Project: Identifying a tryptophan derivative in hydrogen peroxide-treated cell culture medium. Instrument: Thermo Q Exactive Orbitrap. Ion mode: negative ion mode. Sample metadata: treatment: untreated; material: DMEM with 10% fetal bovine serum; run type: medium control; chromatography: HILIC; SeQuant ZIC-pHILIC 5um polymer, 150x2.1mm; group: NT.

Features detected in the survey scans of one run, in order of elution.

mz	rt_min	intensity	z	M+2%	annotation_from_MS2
121.0284	4.42	3.0e5	-	-
106.0601	4.47	2.1e5	-	-
112.9844	4.51	2.1e6	-	-
122.0349	4.53	7.7e5	-	-
157.0510	4.55	8.8e5	1	2
81.0447	4.55	5.8e5	1	-
106.0202	4.55	3.2e5	-	-
121.0396	4.62	1.3e6	1	-
165.0773	4.74	6.1e5	1	-
106.0202	4.89	2.1e5	-	-
82.0287	4.91	2.7e5	-	-
87.0440	5.13	6.0e5	-	-
133.9907	5.31	5.2e5	-	-
106.0595	5.33	2.2e5	-	-
166.0170	5.61	3.6e6	1	4
259.1199	5.97	3.9e5	-	-
132.0114	5.99	2.4e5	-	-
87.0077	6.02	3.2e5	-	-
218.1029	6.10	3.5e6	1	1
73.0283	6.23	1.5e6	1	-
110.9746	6.23	2.8e5	-	-
131.0352	6.28	7.7e5	-	-
124.0063	6.28	3.6e5	-	-
131.0352	6.62	9.1e5	1	8
136.0506	6.62	6.4e5	1	-
122.0349	6.62	5.3e5	-	-
157.0511	6.62	4.9e5	-	-
171.0668	6.62	4.8e5	-	-
159.0667	6.62	4.5e5	1	-
130.0400	6.62	4.4e5	-	-
108.0192	6.62	3.3e5	-	-
175.0617	6.62	3.3e5	1	-
162.0664	6.62	2.9e5	-	-
149.0459	6.62	2.9e5	-	-
90.0087	6.62	2.5e5	-	-
172.0620	6.62	2.3e5	-	-
198.0779	6.62	2.3e5	-	-
144.0557	6.62	2.2e5	1	-
173.0824	6.62	2.1e5	-	-
121.0509	6.64	6.3e5	1	-
82.9530	6.64	4.3e5	-	-
189.0775	6.64	2.7e5	1	4
112.0159	6.72	5.9e5	-	-
111.0189	6.74	4.8e5	1	4
244.0591	6.74	3.8e5	1	-
307.0551	6.76	4.2e5	1	-
306.0580	6.76	3.2e5	-	-
243.0620	6.76	3.0e5	1	-
164.0707	6.85	1.4e7	1	-
174.0981	6.85	2.8e6	-	-
147.0442	6.85	2.7e5	1	-
199.0370	6.87	5.4e5	1	-
89.0384	6.87	4.5e5	-	-
89.0077	6.87	3.3e5	-	-
160.0605	6.87	3.0e5	1	-
338.0372	6.89	3.2e5	-	-
91.0289	6.91	7.4e5	-	-
89.0231	6.99	6.8e7	1	-
187.0412	6.99	3.2e6	-	-
186.0448	6.99	7.8e5	-	-
90.0265	7.01	2.4e6	1	-
89.0231	7.05	6.7e7	1	1
288.9861	7.08	4.9e5	-	-
89.0382	7.10	7.3e5	1	11
172.9571	7.12	1.8e6	-	-
270.9755	7.12	2.7e5	-	-
154.9464	7.14	2.9e5	-	-
89.0384	7.16	8.2e5	1	10
89.0083	7.19	5.0e5	-	-
89.0078	7.21	5.1e5	-	-
89.0389	7.25	2.2e5	-	-
130.0862	7.37	1.7e7	1	-
137.1034	7.37	2.3e6	-	-
131.0833	7.37	1.6e6	1	-
131.0895	7.37	1.1e6	1	-
159.0667	7.37	3.1e5	-	-
129.0312	7.41	1.9e7	1	-
128.0343	7.41	2.5e6	-	-
302.9976	7.41	5.7e5	1	7
157.0510	7.41	3.4e5	-	-
130.0400	7.41	2.5e5	-	-
134.0480	7.41	2.4e5	-	-
151.0133	7.43	3.5e5	-	-
268.0705	7.58	7.3e5	1	-
267.0735	7.58	6.0e5	1	15
209.9485	7.69	1.1e6	1	12
91.0290	7.69	6.0e5	-	-
146.9650	7.71	2.9e6	-	-
130.0862	7.79	1.5e7	1	1
137.1034	7.79	2.0e6	-	-
131.0833	7.79	1.8e6	1	-
235.9532	7.79	7.3e5	-	-
147.0419	7.97	8.2e5	-	-
146.0449	8.03	3.6e6	1	73
154.0566	8.03	2.0e6	-	-
322.0090	8.05	3.0e5	-	-
203.0819	8.07	2.1e6	1	-
126.9039	8.29	1.0e6	-	-
131.0352	8.32	3.4e5	-	-
91.0290	8.32	3.4e5	-	-
173.9567	8.48	2.7e5	-	-
154.9464	8.50	4.7e5	-	-
100.9845	8.55	5.1e5	-	-
91.0290	8.66	2.5e5	-	-
131.0352	8.80	2.3e5	-	-
116.0705	8.86	1.1e7	1	-
117.0676	8.86	3.1e5	1	-
122.0844	8.88	1.4e6	-	-
114.0549	9.13	1.9e6	1	5
115.0520	9.13	1.8e6	1	-
120.0687	9.13	9.7e5	-	-
354.0319	9.32	1.3e6	1	5
202.0479	9.32	7.2e5	-	-
383.1228	9.32	6.4e5	1	2
180.0658	9.35	1.3e7	1	-
190.0931	9.35	2.9e6	-	-
196.0737	9.42	7.9e5	1	-
283.0783	9.49	2.2e5	1	-
287.0521	9.51	2.4e5	1	14
288.0492	9.54	3.1e5	1	-
95.9790	9.56	3.3e5	-	-
94.9794	9.58	6.5e6	-	-
172.9571	9.60	3.0e6	-	-
135.0288	9.67	1.5e6	1	-
96.9763	9.72	2.3e5	-	-
106.0399	9.74	3.4e6	1	1
245.0430	9.74	2.9e6	1	1
107.0352	9.74	1.3e6	1	28
132.0557	9.74	2.8e5	-	-
145.0510	9.74	2.3e5	1	-
76.9689	9.81	2.9e5	-	-
129.0183	9.81	2.5e5	1	-
164.0377	9.86	6.5e6	1	4
338.0041	9.86	1.1e6	1	9
211.0008	9.86	2.9e5	1	-
123.9010	9.97	3.8e5	-	-
90.9703	9.99	4.4e5	-	-
74.9927	9.99	2.4e5	1	-
174.8279	10.03	6.7e5	-	-
170.8324	10.06	3.5e6	1	79
168.8354	10.06	2.3e6	-	-
176.8253	10.06	2.4e5	-	-
115.0026	10.06	2.3e5	-	-
132.8668	10.11	5.4e5	-	-
134.8936	10.11	2.5e5	-	-
208.9340	10.13	7.7e6	-	-
210.9310	10.13	3.1e6	-	-
209.9336	10.13	7.5e5	1	33
130.9562	10.13	4.1e5	-	-
155.9102	10.13	4.0e5	1	76
280.1037	10.16	1.8e6	1	2
286.9119	10.16	1.6e6	-	-
288.9090	10.16	6.7e5	-	-
181.0710	10.16	3.0e5	1	-
287.9116	10.16	2.1e5	1	41
217.0479	10.18	1.7e6	1	30
330.9190	10.18	1.2e6	-	-
312.9084	10.18	7.6e5	1	-
232.9244	10.18	5.5e5	-	-
332.9161	10.18	4.8e5	1	7
285.0455	10.18	2.5e5	-	-
132.0557	10.18	2.4e5	-	-
336.8986	10.18	2.3e5	1	13
130.8882	10.20	2.0e6	1	39
128.8911	10.20	1.8e6	1	-
92.9269	10.23	1.8e6	-	-
94.9240	10.23	1.2e6	-	-
329.9227	10.23	2.5e5	-	-
308.0988	10.26	6.2e5	1	-
314.9055	10.28	2.9e5	-	-
146.8658	10.28	2.9e5	-	-
144.8687	10.28	2.6e5	-	-
331.9190	10.28	2.4e5	-	-
258.9210	10.30	3.6e5	-	-
276.9316	10.30	2.2e5	-	-
198.9537	10.40	3.7e5	-	-
252.9414	10.40	2.4e5	-	-
96.9514	10.47	2.9e5	-	-
144.9690	10.47	2.4e5	-	-
89.9686	10.50	4.0e5	-	-
195.9754	10.52	8.9e5	-	-
142.9719	10.52	7.7e5	-	-
140.9748	10.52	7.3e5	-	-
193.9784	10.52	6.6e5	-	-
87.9715	10.52	6.2e5	-	-
197.9725	10.52	4.3e5	-	-
195.0503	10.54	9.7e6	1	1
70.9449	10.54	2.8e6	-	-
72.9419	10.54	2.3e6	-	-
347.0530	10.54	7.2e5	1	7
196.0537	10.54	5.7e5	1	-
74.9390	10.54	4.7e5	-	-
348.0501	10.54	4.6e5	1	-
248.9791	10.54	2.6e5	-	-
112.9844	10.58	2.1e6	1	-
346.0560	10.58	3.4e5	1	17
96.9517	10.58	2.8e5	-	-
83.0240	10.60	6.2e5	-	-
131.0339	10.60	4.1e5	1	-
96.9859	10.60	3.6e5	-	-
214.9763	10.60	2.4e5	1	33
215.0321	10.63	4.0e7	1	34
96.9686	10.63	3.0e7	1	38
292.0722	10.63	2.0e7	1	33
242.0796	10.63	8.9e6	1	1
89.0233	10.63	3.2e6	1	-
117.0182	10.63	1.1e6	1	-
128.0342	10.63	4.3e5	-	-
549.1761	10.63	4.3e5	1	36
129.0546	10.63	3.2e5	-	-
308.1117	10.66	1.4e6	1	-
75.0076	10.66	1.3e6	1	-
215.0097	10.66	7.1e5	1	-
97.9720	10.66	2.6e5	-	-
154.0267	10.68	3.8e5	-	-
96.9510	10.68	2.8e5	-	-
214.9739	10.68	2.6e5	1	32
318.0959	10.71	8.5e6	1	2
171.0055	10.71	5.0e6	1	1
170.8324	10.71	1.6e6	1	49
256.0954	10.71	1.3e6	1	-
168.8354	10.71	1.1e6	-	-
197.0214	10.71	1.1e6	1	-
194.0452	10.71	3.6e5	-	-
174.8282	10.71	3.4e5	-	-
367.1055	10.71	3.3e5	1	-
118.0263	10.71	2.2e5	-	-
118.0498	10.74	2.1e7	1	1
119.0532	10.74	8.8e5	1	-
123.0603	10.74	7.8e5	-	-
132.8668	10.74	6.7e5	-	-
74.0236	10.74	6.7e5	-	-
134.8638	10.74	3.5e5	-	-
306.1002	10.74	2.2e5	-	-
130.0611	10.80	6.7e5	1	29
253.9147	10.80	4.3e5	-	-
134.8936	10.80	4.1e5	-	-
115.0390	10.80	3.5e5	-	-
251.9177	10.80	3.2e5	-	-
107.0352	10.82	6.0e5	-	-
298.1143	10.85	2.3e6	1	1
165.0183	10.92	1.2e7	1	1
121.0284	10.92	2.8e6	1	-
88.0393	10.92	2.0e6	1	3
89.0363	10.95	2.2e6	1	3
92.0464	10.95	3.3e5	-	-
172.9571	10.97	4.8e5	-	-
236.0773	10.97	3.4e5	1	-
154.0613	10.99	5.1e6	1	-
163.0725	10.99	2.5e6	-	-
242.0515	10.99	7.5e5	1	2
266.0881	11.02	3.7e5	1	3
334.1258	11.02	3.3e5	1	-
143.0340	11.02	2.8e5	1	-
179.0553	11.04	1.3e6	1	1
71.0127	11.04	7.7e5	1	-
113.0233	11.04	7.4e5	1	-
101.0233	11.04	5.6e5	1	-
359.1198	11.04	4.4e5	1	-
166.0535	11.04	2.9e5	1	-
119.0339	11.04	2.5e5	-	-
95.9791	11.08	2.6e5	-	-
288.0759	11.08	2.6e5	-	-
161.0446	11.10	8.8e5	1	-
367.1056	11.10	5.3e5	1	2
189.0528	11.10	2.8e5	1	13
232.0590	11.10	2.5e5	1	-
188.0557	11.10	2.4e5	1	9
231.0619	11.10	2.3e5	1	13
326.1224	11.12	2.9e6	1	1
307.0737	11.12	1.0e6	1	5
306.0766	11.12	7.5e5	1	13
320.0242	11.12	3.3e5	1	8
108.0114	11.12	2.8e5	-	-
315.1072	11.15	4.8e5	1	-
262.0699	11.15	2.8e5	1	-
304.0708	11.15	2.6e5	-	-
261.0728	11.15	2.3e5	1	23
168.0400	11.18	7.9e5	1	-
123.9807	11.18	2.7e5	-	-
146.0577	11.21	6.1e7	1	1
128.0472	11.21	2.5e6	1	-
145.0609	11.21	1.4e6	-	-
293.1252	11.21	4.5e5	1	-
124.0311	11.21	4.0e5	-	-
147.0548	11.21	3.5e5	1	-
293.0556	11.21	3.3e5	1	5
271.0040	11.23	4.9e5	1	7
271.0736	11.23	4.8e5	1	4
79.9562	11.23	2.6e5	-	-
297.9726	11.23	2.5e5	-	-
125.0057	11.23	2.3e5	-	-
124.0062	11.26	4.0e7	1	4
249.0218	11.26	9.7e5	1	8
125.0096	11.26	7.8e5	-	-
146.0901	11.26	5.0e5	1	-
265.0830	11.26	3.0e5	-	-
123.9813	11.28	3.8e5	-	-
152.0013	11.28	2.2e5	-	-
286.0603	11.33	7.6e5	1	5
145.0612	11.33	3.0e5	-	-
110.9842	11.35	4.7e5	-	-
329.1249	11.35	3.7e5	-	-
169.0240	11.38	5.0e5	1	-
168.0421	11.38	3.2e5	-	-
147.0418	11.40	6.7e7	1	1
146.0449	11.40	5.2e7	1	7
129.0313	11.40	4.1e6	1	-
103.0520	11.40	4.0e6	1	-
128.0342	11.40	3.3e6	1	6
102.0549	11.40	3.1e6	1	5
152.0586	11.40	3.1e6	-	-
123.9010	11.40	6.2e5	-	-
168.0270	11.40	3.8e5	-	-
330.1091	11.43	3.0e6	1	1
329.1121	11.43	2.3e6	1	11
147.0090	11.43	6.6e5	1	-
146.0768	11.43	5.3e5	1	8
146.0125	11.43	5.2e5	1	6
477.1627	11.43	2.3e5	-	-
152.0108	11.46	1.5e6	1	-
125.8992	11.46	2.4e5	-	-
228.0639	11.46	2.2e5	-	-
244.0589	11.49	2.7e7	1	1
96.9685	11.49	1.8e7	1	1
182.0580	11.49	1.4e7	1	1
78.9579	11.49	3.6e6	-	-
122.9842	11.49	1.9e6	1	1
95.9607	11.49	1.9e6	-	-
427.1255	11.49	1.3e6	1	-
280.0356	11.49	1.2e6	1	-
167.0344	11.49	6.5e5	-	-
183.0614	11.49	6.3e5	1	-
168.0423	11.49	6.3e5	-	-
365.1251	11.49	4.7e5	1	-
548.1922	11.49	3.1e5	1	-
175.0370	11.52	2.2e6	1	-
174.0400	11.52	1.8e6	1	6
133.0261	11.68	2.0e7	1	1	C3H5N2O4-
132.0291	11.68	1.6e7	1	5
137.0395	11.68	7.7e6	1	1
89.0363	11.68	1.2e6	1	-
88.0393	11.68	1.0e6	-	-
92.0464	11.68	4.6e5	-	-
115.0026	11.68	3.8e5	-	-
106.0399	11.71	4.1e6	1	1
107.0352	11.71	1.5e6	1	-
109.0396	11.71	4.9e5	1	-
145.0510	11.71	3.4e5	1	-
131.0353	11.71	2.4e5	-	-
163.0616	11.74	3.0e5	-	-
148.0506	11.74	2.1e5	-	-
214.0480	11.76	4.7e6	1	1
171.0055	11.76	3.7e6	1	1
74.0236	11.76	2.4e6	1	-
75.0206	11.78	4.0e5	-	-
116.0454	11.81	4.7e5	1	-
83.0240	11.83	3.9e5	-	-
91.0290	11.83	2.4e5	-	-
92.0243	11.83	2.3e5	-	-
104.0342	11.85	7.9e6	1	1
105.0312	11.85	2.7e6	1	-
108.0413	11.85	7.7e5	-	-
163.0725	11.85	2.3e5	-	-
278.0005	11.87	4.3e5	-	-
273.0381	11.92	3.2e6	1	2
324.0258	11.92	2.2e5	1	-
210.0279	11.94	2.0e6	1	1
607.0730	11.94	6.6e5	1	4
606.0760	11.94	5.0e5	-	-
258.0384	12.03	3.1e5	1	-
117.0182	12.05	4.0e6	1	1
129.0183	12.05	6.7e5	1	-
363.9836	12.05	2.3e5	-	-
147.0289	12.07	5.6e6	1	1
341.1091	12.09	3.2e5	1	-
95.9791	12.09	3.0e5	-	-
76.9689	12.09	2.7e5	-	-
168.9899	12.12	2.4e5	1	-
112.0393	12.21	1.7e6	1	1
190.0173	12.21	1.2e6	1	4
115.0430	12.21	5.9e5	-	-
194.0244	12.21	4.0e5	-	-
172.9571	12.28	2.4e6	-	-
154.9464	12.28	3.9e5	-	-
208.9341	12.28	3.0e5	-	-
232.9244	12.28	2.6e5	-	-
145.0132	12.44	4.3e6	1	1
101.0233	12.44	1.3e6	1	-
103.0026	12.62	3.4e5	1	-
235.9533	12.62	3.0e5	-	-
333.0594	12.67	8.4e6	1	2
100.9845	12.67	4.8e5	-	-
355.0415	12.67	2.6e5	1	-
133.0406	12.82	3.6e5	-	-
137.0266	12.82	3.4e5	1	-
236.9877	12.82	3.3e5	1	4
133.0130	12.85	3.5e7	1	1
115.0026	12.85	2.7e6	1	1
145.0510	12.89	2.4e5	-	-
